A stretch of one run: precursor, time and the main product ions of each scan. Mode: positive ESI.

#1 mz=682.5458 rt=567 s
[86.098[31]; 100.113[45]; 245.186[54]; 310.308[45]; 364.358[46]; 365.361[67]; 381.384[132]; 382.387[253]; 421.343[39]; 646.631[1000]; 664.646[279]; 665.522[129]]

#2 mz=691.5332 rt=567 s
[86.097[388]; 245.185[559]; 310.316[110]; 332.293[609]; 333.289[468]; 358.258[88]; 358.278[88]; 363.364[89]; 381.298[1000]; 382.296[546]; 397.300[93]; 419.364[668]; 427.292[97]; 447.352[411]; 465.375[235]; 532.446[108]; 578.445[654]; 655.473[120]]

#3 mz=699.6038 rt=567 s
[105.072[67]; 131.087[83]; 355.292[137]; 382.308[184]; 384.318[390]; 391.293[72]; 399.335[369]; 401.339[160]; 401.358[115]; 417.344[104]; 663.570[1000]; 663.595[525]; 681.468[76]; 681.581[998]; 681.653[257]; 690.541[76]; 691.508[172]; 699.594[334]]

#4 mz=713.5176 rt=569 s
[97.101[24]; 175.148[16]; 273.189[26]; 401.342[24]; 401.360[32]; 441.339[25]; 554.427[28]; 600.426[107]; 600.450[68]; 677.576[31]; 677.594[21]; 678.490[42]; 682.668[42]; 683.502[78]; 695.577[74]; 695.618[53]; 695.653[63]; 713.515[1000]]

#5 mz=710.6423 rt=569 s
[364.360[40]; 381.380[120]; 382.390[97]; 401.344[403]; 409.419[90]; 410.415[116]; 665.516[44]; 665.662[34]; 674.564[90]; 674.664[1000]; 675.483[42]; 675.528[34]; 692.605[52]; 692.648[65]; 692.678[226]; 693.529[38]; 693.553[89]; 706.652[63]]

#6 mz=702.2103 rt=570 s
[341.020[31]; 355.070[54]; 371.103[41]; 384.327[100]; 385.329[343]; 401.354[102]; 402.357[178]; 429.091[31]; 665.598[35]; 666.599[1000]; 684.612[124]]

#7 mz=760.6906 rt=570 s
[105.070[32]; 367.294[30]; 384.325[366]; 401.355[314]; 412.360[113]; 429.367[36]; 665.591[1000]; 665.640[149]; 683.617[321]; 689.576[60]; 693.647[87]; 701.613[624]; 707.516[54]; 725.474[31]; 729.672[78]; 760.695[162]]

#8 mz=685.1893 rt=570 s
[105.071[67]; 267.001[51]; 341.020[85]; 355.069[117]; 371.100[65]; 384.325[285]; 386.338[514]; 401.347[203]; 403.364[134]; 403.386[47]; 429.091[121]; 445.117[52]; 649.567[65]; 649.643[43]; 667.443[46]; 667.563[103]; 667.604[1000]; 685.197[89]]

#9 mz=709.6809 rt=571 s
[100.113[43]; 364.355[43]; 381.379[190]; 392.391[40]; 409.399[39]; 409.419[166]; 673.657[1000]; 691.671[344]; 692.544[35]; 709.675[543]]

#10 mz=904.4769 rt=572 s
[384.325[204]; 401.363[110]; 432.184[59]; 443.314[93]; 460.329[491]; 461.332[57]; 515.279[72]; 540.274[66]; 542.256[1000]; 665.615[110]; 689.328[278]; 721.352[86]; 851.653[72]; 869.603[79]; 872.446[328]; 872.500[63]; 887.697[106]; 904.471[583]]

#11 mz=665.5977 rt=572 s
[100.111[46]; 105.070[75]; 231.174[58]; 337.278[67]; 355.298[36]; 366.365[37]; 381.383[157]; 381.396[37]; 383.403[289]; 384.324[499]; 401.352[269]; 435.344[84]; 630.477[101]; 631.467[44]; 631.514[39]; 647.503[59]; 647.639[1000]; 647.682[99]]

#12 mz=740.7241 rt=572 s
[133.093[90]; 364.351[111]; 364.369[37]; 381.388[503]; 409.336[39]; 423.377[40]; 431.179[155]; 645.625[1000]; 663.611[58]; 663.634[125]; 681.638[599]; 681.682[144]; 704.607[103]; 705.498[52]; 722.554[52]; 723.501[35]; 723.566[52]; 740.718[36]]

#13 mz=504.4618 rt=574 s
[80.054[50]; 83.091[32]; 121.103[39]; 139.109[56]; 165.095[30]; 174.130[31]; 359.374[146]; 377.373[115]; 377.393[121]; 451.408[113]; 451.422[219]; 469.426[1000]; 504.458[53]]

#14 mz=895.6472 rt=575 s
[116.964[65]; 195.035[1000]; 384.337[188]; 401.359[385]; 665.601[558]; 666.622[186]; 683.608[439]; 701.591[191]; 701.629[761]; 842.604[279]; 860.604[352]; 861.584[211]]

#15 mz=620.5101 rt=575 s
[81.068[31]; 391.404[45]; 419.381[46]; 437.391[142]; 493.416[326]; 493.457[50]; 511.434[282]; 567.424[36]; 567.458[135]; 585.467[1000]; 585.507[37]]

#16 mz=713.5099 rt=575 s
[161.143[48]; 261.207[61]; 282.289[63]; 299.196[65]; 384.321[110]; 415.387[57]; 416.335[57]; 424.358[39]; 641.570[119]; 641.598[95]; 659.550[96]; 677.576[49]; 677.637[73]; 678.524[196]; 678.545[73]; 695.565[136]; 695.642[631]; 713.506[1000]]

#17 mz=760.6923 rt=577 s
[355.300[57]; 384.327[308]; 401.350[386]; 563.491[38]; 665.600[1000]; 666.584[32]; 666.617[32]; 683.608[244]; 683.637[72]; 701.618[718]; 743.541[31]]

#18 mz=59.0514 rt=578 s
[42.016[183]; 43.020[1000]; 51.999[38]; 59.050[60]]

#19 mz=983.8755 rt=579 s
[105.070[53]; 131.087[23]; 384.327[125]; 386.336[133]; 401.345[64]; 401.362[135]; 665.568[92]; 665.599[686]; 683.613[104]; 947.831[110]; 947.873[61]; 965.839[136]; 965.881[56]; 965.897[25]; 965.925[49]; 983.873[1000]]

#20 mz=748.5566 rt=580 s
[384.335[336]; 385.321[195]; 386.337[231]; 401.352[271]; 402.362[253]; 403.361[487]; 550.486[633]; 568.471[684]; 568.506[813]; 666.611[559]; 667.581[370]; 667.606[1000]; 685.610[496]; 703.619[811]; 703.639[335]; 730.539[317]; 731.522[607]; 748.568[393]]

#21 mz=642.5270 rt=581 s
[163.145[130]; 227.125[404]; 239.170[118]; 251.196[121]; 313.281[316]; 360.335[194]; 423.347[158]; 563.461[303]; 588.546[186]; 589.440[124]; 589.461[527]; 589.486[744]; 589.505[124]; 606.547[629]; 607.478[1000]; 607.506[189]; 607.536[598]; 625.462[703]]

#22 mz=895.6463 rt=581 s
[116.966[84]; 134.977[49]; 195.035[632]; 217.101[84]; 384.328[42]; 401.366[114]; 423.320[117]; 449.371[90]; 644.523[36]; 665.607[73]; 683.592[37]; 683.618[37]; 701.586[244]; 701.620[395]; 860.597[167]; 895.640[1000]; 895.659[149]]

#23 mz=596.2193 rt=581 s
[123.115[34]; 251.201[114]; 281.049[103]; 311.254[264]; 325.235[137]; 341.013[32]; 355.070[67]; 503.108[59]; 561.447[1000]; 578.532[51]]

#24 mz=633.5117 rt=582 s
[80.051[216]; 95.083[707]; 121.063[355]; 121.094[532]; 135.121[375]; 191.185[111]; 202.125[115]; 209.115[233]; 231.215[245]; 269.221[529]; 277.211[403]; 323.255[580]; 334.227[442]; 339.288[297]; 405.334[649]; 615.449[1000]; 615.482[600]; 615.536[600]]

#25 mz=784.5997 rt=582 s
[100.114[99]; 121.101[82]; 211.134[144]; 245.187[406]; 245.222[77]; 369.351[190]; 383.404[121]; 393.314[98]; 423.362[687]; 703.537[66]; 731.581[836]; 749.569[677]; 749.631[338]; 766.532[274]; 766.612[718]; 767.526[137]; 767.590[103]; 784.597[1000]]

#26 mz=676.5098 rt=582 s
[80.051[424]; 177.159[211]; 181.124[53]; 189.162[109]; 281.264[66]; 347.282[295]; 395.191[79]; 579.492[1000]; 605.569[390]; 623.480[296]; 641.485[401]; 641.516[401]; 658.542[508]; 659.460[305]]

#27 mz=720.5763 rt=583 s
[384.326[53]; 385.326[170]; 386.335[92]; 401.348[74]; 402.355[156]; 403.359[79]; 666.604[62]; 667.604[1000]; 685.614[182]; 702.557[35]; 703.450[37]; 703.621[385]]

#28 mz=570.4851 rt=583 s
[71.088[182]; 81.067[146]; 83.049[148]; 101.058[217]; 107.045[112]; 107.053[419]; 121.103[773]; 123.111[120]; 147.080[393]; 149.131[330]; 153.132[134]; 163.080[345]; 181.087[327]; 227.190[489]; 517.428[369]; 517.464[246]; 535.479[1000]; 535.508[375]]

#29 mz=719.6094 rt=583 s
[356.305[35]; 384.327[129]; 385.331[280]; 401.360[59]; 402.356[240]; 666.602[1000]; 684.606[173]; 702.622[479]; 719.605[36]]

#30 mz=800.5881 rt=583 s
[184.073[145]; 379.289[153]; 384.331[593]; 385.334[1000]; 401.358[391]; 402.339[135]; 425.297[139]; 461.327[984]; 665.596[792]; 665.617[433]; 666.594[565]; 683.616[426]; 701.620[699]; 729.565[121]; 733.521[320]; 747.625[276]; 765.552[187]; 782.586[236]]

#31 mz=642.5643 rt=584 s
[105.071[979]; 119.052[46]; 129.054[56]; 239.238[102]; 281.253[47]; 385.296[120]; 401.322[57]; 505.342[48]; 505.359[127]; 579.492[294]; 579.515[102]; 589.458[51]; 589.491[57]; 607.471[52]; 619.476[106]; 619.526[65]; 625.402[1000]; 642.562[101]]

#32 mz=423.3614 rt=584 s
[81.074[1000]; 91.055[636]; 105.070[683]; 107.051[690]; 133.097[769]; 134.070[772]; 135.113[258]; 149.100[814]; 171.114[290]; 182.087[899]]

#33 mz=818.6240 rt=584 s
[183.105[97]; 747.590[781]; 783.609[400]; 783.621[1000]]

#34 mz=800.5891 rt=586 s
[125.096[42]; 265.184[46]; 301.224[25]; 338.347[49]; 379.286[30]; 421.375[27]; 443.316[75]; 445.378[41]; 461.328[569]; 479.343[109]; 665.594[71]; 701.619[54]; 715.505[246]; 733.523[176]; 733.551[66]; 747.548[39]; 782.558[43]; 800.583[1000]]

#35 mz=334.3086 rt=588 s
[100.115[197]; 334.313[1000]]

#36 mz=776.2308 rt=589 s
[73.048[46]; 147.067[42]; 207.034[58]; 223.064[140]; 267.000[228]; 281.053[472]; 297.081[110]; 338.344[69]; 341.019[436]; 355.073[1000]; 371.102[787]; 415.034[85]; 429.089[461]; 445.121[430]; 503.111[245]; 741.189[71]; 741.220[48]; 776.225[246]]

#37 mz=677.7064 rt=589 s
[83.088[56]; 97.101[47]; 109.100[54]; 111.117[44]; 121.101[35]; 149.132[44]; 163.149[56]; 226.213[36]; 303.308[52]; 304.307[73]; 305.308[38]; 312.326[987]; 321.315[150]; 322.316[100]; 323.312[72]; 338.345[464]; 339.342[1000]; 340.350[581]]

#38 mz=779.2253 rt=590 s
[281.052[619]; 282.051[424]; 343.020[414]; 344.014[478]; 356.073[706]; 357.068[1000]; 358.067[524]; 371.102[636]; 372.100[703]; 373.100[704]; 374.105[526]; 431.094[373]; 432.086[505]; 447.116[400]; 448.127[422]; 504.106[447]; 744.186[663]; 779.233[759]]

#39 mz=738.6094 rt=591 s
[86.096[180]; 245.185[655]; 312.330[973]; 421.374[137]; 427.277[119]; 427.361[1000]; 449.373[368]; 534.458[124]; 562.441[127]; 580.461[417]; 665.543[189]; 675.534[131]; 693.540[539]; 693.565[372]; 693.599[141]; 703.545[116]; 721.606[144]; 738.614[700]]

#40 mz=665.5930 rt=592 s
[100.113[58]; 364.357[50]; 366.366[34]; 381.386[205]; 383.398[203]; 384.329[200]; 401.354[172]; 647.490[75]; 647.640[1000]; 665.592[350]]

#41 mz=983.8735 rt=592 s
[384.326[148]; 401.354[151]; 665.566[96]; 665.598[629]; 666.581[53]; 683.606[66]; 924.789[26]; 947.848[71]; 965.824[65]; 965.856[192]; 965.900[29]; 983.868[1000]]

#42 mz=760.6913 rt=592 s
[384.326[349]; 401.352[256]; 665.595[1000]; 683.570[38]; 683.613[172]; 701.567[48]; 701.620[575]; 725.547[74]]

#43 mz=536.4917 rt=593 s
[80.049[90]; 89.058[151]; 109.107[63]; 147.070[121]; 147.113[97]; 281.050[1000]; 282.047[101]; 282.058[101]; 327.954[109]; 341.017[111]; 415.029[163]; 415.051[41]; 457.342[171]; 501.459[45]; 536.498[255]]

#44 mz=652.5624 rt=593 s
[81.071[193]; 95.090[172]; 107.086[131]; 159.122[127]; 175.152[100]; 203.180[144]; 216.187[111]; 217.193[149]; 228.134[114]; 231.215[154]; 337.288[93]; 339.284[140]; 606.533[124]; 617.493[816]; 617.552[188]; 634.536[191]; 648.486[129]; 652.567[1000]]

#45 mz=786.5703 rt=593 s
[263.167[103]; 351.263[149]; 360.324[181]; 403.281[160]; 407.360[466]; 421.277[325]; 421.317[131]; 461.305[103]; 461.329[359]; 589.481[1000]; 715.570[319]; 733.504[215]; 733.534[431]; 733.659[129]; 751.565[174]; 751.632[174]; 769.589[177]; 769.687[221]]

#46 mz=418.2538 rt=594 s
[46.068[298]; 80.048[53]; 81.071[53]; 83.057[215]; 101.059[324]; 111.044[319]; 129.054[467]; 183.103[239]; 201.114[583]; 311.156[69]; 329.168[71]; 401.214[1000]]

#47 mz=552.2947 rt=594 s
[105.069[183]; 107.050[626]; 121.064[275]; 133.064[834]; 135.082[180]; 145.064[316]; 147.079[303]; 163.078[1000]; 171.080[281]; 177.090[191]; 189.093[181]; 265.114[350]; 295.141[246]; 307.135[209]; 325.144[344]; 517.458[407]; 534.490[221]; 552.288[951]]

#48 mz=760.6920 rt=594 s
[131.086[32]; 355.295[57]; 367.298[51]; 384.327[595]; 401.352[305]; 665.595[1000]; 683.575[33]; 683.606[140]; 701.617[463]; 760.696[32]]

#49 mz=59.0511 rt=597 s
[42.012[125]; 43.020[1000]; 53.001[112]; 59.049[44]]

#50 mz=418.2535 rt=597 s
[46.068[328]; 55.056[63]; 80.051[102]; 83.048[143]; 101.057[43]; 101.062[229]; 107.053[118]; 111.046[405]; 129.055[451]; 183.099[290]; 201.110[826]; 209.123[124]; 392.395[282]; 401.219[1000]; 418.250[233]]

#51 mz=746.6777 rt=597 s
[355.303[35]; 384.326[358]; 401.355[302]; 665.597[1000]; 683.607[210]; 701.616[550]]

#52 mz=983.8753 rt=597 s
[355.289[45]; 367.299[19]; 384.329[355]; 401.347[228]; 401.385[15]; 665.578[348]; 665.609[353]; 666.607[29]; 683.569[20]; 683.603[94]; 947.812[69]; 947.847[15]; 947.876[80]; 947.915[15]; 965.836[31]; 965.875[112]; 965.917[39]; 983.872[1000]]

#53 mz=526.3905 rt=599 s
[69.073[51]; 71.089[69]; 80.050[1000]; 81.076[63]; 136.112[32]; 227.203[184]; 491.510[30]; 526.386[218]]

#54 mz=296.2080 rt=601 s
[45.036[377]; 55.056[98]; 57.072[227]; 73.029[1000]; 89.062[788]; 101.094[301]; 116.968[52]; 121.032[53]; 133.087[249]; 145.057[260]; 145.120[333]; 145.124[58]; 149.022[352]; 151.097[59]; 177.110[240]; 195.122[252]; 207.158[104]; 251.180[854]]

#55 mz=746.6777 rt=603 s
[355.301[41]; 384.327[386]; 386.345[44]; 401.355[323]; 665.598[1000]; 683.604[189]; 693.618[44]; 701.620[542]; 711.640[30]; 746.678[101]]

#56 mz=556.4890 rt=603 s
[73.029[160]; 80.051[224]; 97.099[185]; 122.099[380]; 137.136[293]; 147.119[76]; 155.143[312]; 156.100[156]; 159.117[79]; 181.060[253]; 419.184[128]; 521.457[1000]; 521.537[286]; 538.455[290]; 556.490[295]]

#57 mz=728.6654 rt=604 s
[131.087[50]; 381.383[60]; 382.389[52]; 384.327[422]; 401.351[405]; 647.633[51]; 647.658[45]; 665.601[1000]; 683.594[219]; 683.620[133]; 683.654[155]; 693.576[70]; 693.602[47]; 710.556[71]; 710.618[88]; 711.582[47]; 728.660[71]; 728.670[113]]

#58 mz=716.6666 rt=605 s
[358.311[297]; 375.339[146]; 384.326[272]; 401.355[181]; 639.586[1000]; 657.588[411]; 667.616[37]; 679.568[630]; 680.609[34]; 699.610[34]; 716.670[175]]

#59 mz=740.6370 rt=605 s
[245.227[87]; 319.304[132]; 337.310[85]; 351.290[115]; 353.297[104]; 355.312[81]; 364.362[88]; 381.387[346]; 645.629[1000]; 663.589[190]; 663.640[222]; 669.586[80]; 681.643[499]; 681.671[265]; 687.596[161]; 705.605[432]; 723.605[124]; 723.637[149]]

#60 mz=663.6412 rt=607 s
[100.112[45]; 364.353[157]; 381.382[464]; 645.624[1000]; 663.636[375]]

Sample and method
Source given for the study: unidentified soil organisms
Mass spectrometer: TripleTOF 5600
Method: positive mode, TripleTOF 5600
Material: soil
Project: Nitrogen deposition soil samples
